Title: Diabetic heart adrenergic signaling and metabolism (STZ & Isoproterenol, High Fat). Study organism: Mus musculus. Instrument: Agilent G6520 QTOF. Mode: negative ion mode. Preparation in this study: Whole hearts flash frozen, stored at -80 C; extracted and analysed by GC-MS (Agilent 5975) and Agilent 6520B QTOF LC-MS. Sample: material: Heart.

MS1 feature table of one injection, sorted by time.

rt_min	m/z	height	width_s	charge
18.54	503.277	1.4e3	27	-
18.54	203.090	9.9e2	16	-
18.54	450.307	9.4e2	8	-
18.54	352.860	9.4e2	32	-
18.54	364.238	8.2e2	58	-
18.54	418.236	7.3e2	9	-
18.54	490.297	6.8e2	11	-
18.54	327.023	6.6e2	16	-
18.54	728.153	6.1e2	10	-
18.56	205.071	1.3e3	14	-
18.56	365.889	9.0e2	47	-
18.56	314.907	7.2e2	30	-
18.58	488.283	1.1e3	26	-
18.58	275.106	1.0e3	20	-
18.58	189.077	7.9e2	15	-
18.58	337.897	7.5e2	12	-
18.58	530.320	7.1e2	20	-
18.59	335.902	8.0e2	80	-
18.59	448.271	6.5e2	7	-
18.59	221.843	6.3e2	50	-
18.61	370.870	1.2e3	92	-
18.61	396.865	9.9e2	23	-
18.61	504.301	9.2e2	32	-
18.63	289.909	1.3e3	27	-
18.63	416.272	8.2e2	20	-
18.63	325.165	7.0e2	22	-
18.64	155.947	1.0e3	65	-
18.64	270.899	9.4e2	12	-
18.64	491.267	8.3e2	75	-
18.64	191.054	7.7e2	8	-
18.64	260.921	7.2e2	39	-
18.66	161.045	8.6e2	10	-
18.66	195.909	6.2e2	14	-
18.68	174.058	8.0e2	27	-
18.69	209.935	1.2e3	59	-
18.69	259.922	1.1e3	8	-
18.69	176.900	9.8e2	8	-
18.69	462.268	8.9e2	6	-
18.69	365.225	6.6e2	6	-
18.71	299.821	1.1e3	64	-
18.71	177.040	9.4e2	14	-
18.71	191.057	9.0e2	16	-
18.71	450.313	8.6e2	14	-
18.71	490.286	8.3e2	9	-
18.71	138.941	6.6e2	4	-
18.73	477.263	8.7e2	7	-
18.74	145.052	9.9e2	8	-
18.74	338.899	6.3e2	10	-
18.76	147.031	9.2e2	7	-
18.76	263.008	9.1e2	6	-
18.76	501.265	7.3e2	8	-
18.78	462.276	1.1e3	46	-
18.78	225.069	1.0e3	6	-
18.78	138.944	6.2e2	4	-
18.84	418.244	7.0e2	9	-
18.84	446.264	6.0e2	8	-
18.86	473.292	1.1e3	10	-
18.86	586.102	6.2e2	7	-
18.88	136.035	7.6e2	6	-
18.88	317.991	7.1e2	8	-
18.88	257.831	6.7e2	5	-
18.88	637.359	5.9e2	22	-
18.89	240.016	1.1e3	5	-
18.89	155.956	9.8e2	10	-
18.89	364.251	8.2e2	6	-
18.89	504.316	8.0e2	10	-
18.89	680.118	7.1e2	9	-
18.89	416.280	6.9e2	9	-
18.89	275.118	6.0e2	7	-
18.91	173.969	1.4e3	6	-
18.91	316.973	1.2e3	7	-
18.91	423.282	1.0e3	7	-
18.91	210.945	9.4e2	4	-
18.91	176.057	8.6e2	9	-
18.91	459.316	6.5e2	10	-
18.91	617.356	6.5e2	9	-
18.93	391.956	6.0e2	9	-
18.94	734.122	1.3e3	11	-
18.94	503.283	1.2e3	22	-
18.94	275.228	1.1e3	10	-
18.94	156.953	1.0e3	5	-
18.94	581.372	8.9e2	29	1
18.94	260.928	6.2e2	6	-
18.96	257.932	9.8e2	6	-
18.96	396.871	9.4e2	6	-
18.96	635.363	8.0e2	19	-
18.96	219.852	7.2e2	9	-
18.96	505.284	6.3e2	5	-
18.96	338.904	5.7e2	10	-
18.98	450.315	8.1e2	7	-
18.99	390.259	1.0e3	27	-
18.99	475.308	8.0e2	9	-
18.99	714.140	7.8e2	11	-
18.99	364.244	7.3e2	8	-
18.99	491.271	7.2e2	10	-
19.01	447.276	1.3e3	82	-
19.01	174.063	6.4e2	7	-
19.01	370.875	6.3e2	9	-
19.03	274.883	1.3e3	22	-
19.03	259.927	9.9e2	18	-
19.03	290.910	7.9e2	7	-
19.03	294.893	7.5e2	7	-
19.03	406.248	5.9e2	6	-
19.04	312.910	1.4e3	16	-
19.04	408.283	1.3e3	45	-
19.04	275.223	1.3e3	26	-
19.04	720.105	1.0e3	9	-
19.04	423.277	8.7e2	63	-
19.04	325.028	8.7e2	9	-
19.06	435.281	9.3e2	26	-
19.06	289.909	7.0e2	7	-
19.06	967.001	6.1e2	48	-
19.06	257.822	5.9e2	15	-
19.06	299.823	5.9e2	9	-
19.08	477.273	8.1e2	21	-
19.08	664.115	7.3e2	8	-
19.08	173.076	6.1e2	10	-
19.08	352.863	6.0e2	13	-
19.09	187.096	8.2e2	8	-
19.09	160.844	6.7e2	11	-
19.11	459.309	7.2e2	14	-
19.11	147.031	7.1e2	7	-
19.11	635.353	7.0e2	8	-
19.13	434.298	1.4e3	67	-
19.13	176.046	1.1e3	18	-
19.13	260.919	7.2e2	13	-
19.14	424.970	7.6e2	5	-
19.14	540.924	7.3e2	8	-
19.14	152.996	6.3e2	8	-
19.14	515.288	6.1e2	32	-
19.14	673.358	6.0e2	28	-
19.14	174.055	5.8e2	8	-
19.16	365.001	1.2e3	4	-
19.16	354.956	1.0e3	7	-
19.16	392.956	8.8e2	8	-
19.16	371.015	7.4e2	7	-
19.16	410.965	6.6e2	7	-
19.17	59.015	1.0e3	15	-
19.17	253.013	7.1e2	6	-
19.19	453.017	1.2e3	5	-
19.19	264.039	1.2e3	8	-
19.19	344.987	1.1e3	7	-
19.19	406.946	7.7e2	7	-
19.19	334.948	7.3e2	7	-
19.19	466.934	6.7e2	13	-
19.21	168.989	1.3e3	10	-
19.21	283.264	1.0e3	37	-
19.21	541.033	7.1e2	8	-
19.21	791.148	6.3e2	10	-
19.21	888.127	6.2e2	9	-
19.22	310.990	1.3e3	14	-
19.22	318.981	1.1e3	10	-
19.22	190.973	1.1e3	9	-
19.22	525.074	1.0e3	9	-
19.22	1040.035	7.8e2	70	-
19.22	350.863	7.3e2	13	-
19.22	374.995	6.2e2	10	-
19.22	555.085	6.0e2	5	-
19.24	1066.160	1.0e3	8	1
19.24	571.042	1.0e3	7	-
19.24	474.943	8.8e2	6	-
19.24	888.117	7.9e2	11	-
19.26	579.071	1.4e3	8	-
19.26	300.978	9.8e2	9	-
19.26	420.995	6.5e2	10	-
19.26	550.058	5.7e2	8	-
19.27	325.018	9.1e2	7	-
19.27	864.090	7.4e2	11	-
19.27	1096.167	6.9e2	8	-
19.27	829.114	6.2e2	5	-
19.29	325.023	1.1e3	14	-
19.29	268.903	6.6e2	9	-
19.29	174.061	6.3e2	12	-
19.29	120.038	5.7e2	53	-
19.31	247.044	1.1e3	17	-
19.32	145.014	8.8e2	9	-
19.34	73.031	6.1e2	7	-
19.34	711.936	5.9e2	11	-
19.36	387.000	1.3e3	7	-
19.36	356.994	1.2e3	9	-
19.36	416.272	8.8e2	59	-
19.36	136.892	7.6e2	50	-
19.36	314.910	7.2e2	8	-
19.36	408.982	6.9e2	4	-
19.37	314.904	7.2e2	13	-
19.37	260.923	6.8e2	10	-
19.37	904.098	6.6e2	8	-
19.39	603.961	8.4e2	35	-
19.39	259.925	7.9e2	6	-
19.39	691.975	6.0e2	55	-
19.41	1017.966	1.0e3	11	-
19.41	419.278	6.3e2	15	-
19.41	687.097	5.9e2	10	-
19.41	1040.030	5.7e2	7	-
19.42	257.927	1.2e3	33	-
19.42	216.911	1.1e3	8	-
19.42	426.884	1.0e3	9	-
19.42	273.884	9.4e2	19	-
19.42	408.873	7.8e2	6	-
19.44	350.865	1.3e3	15	1
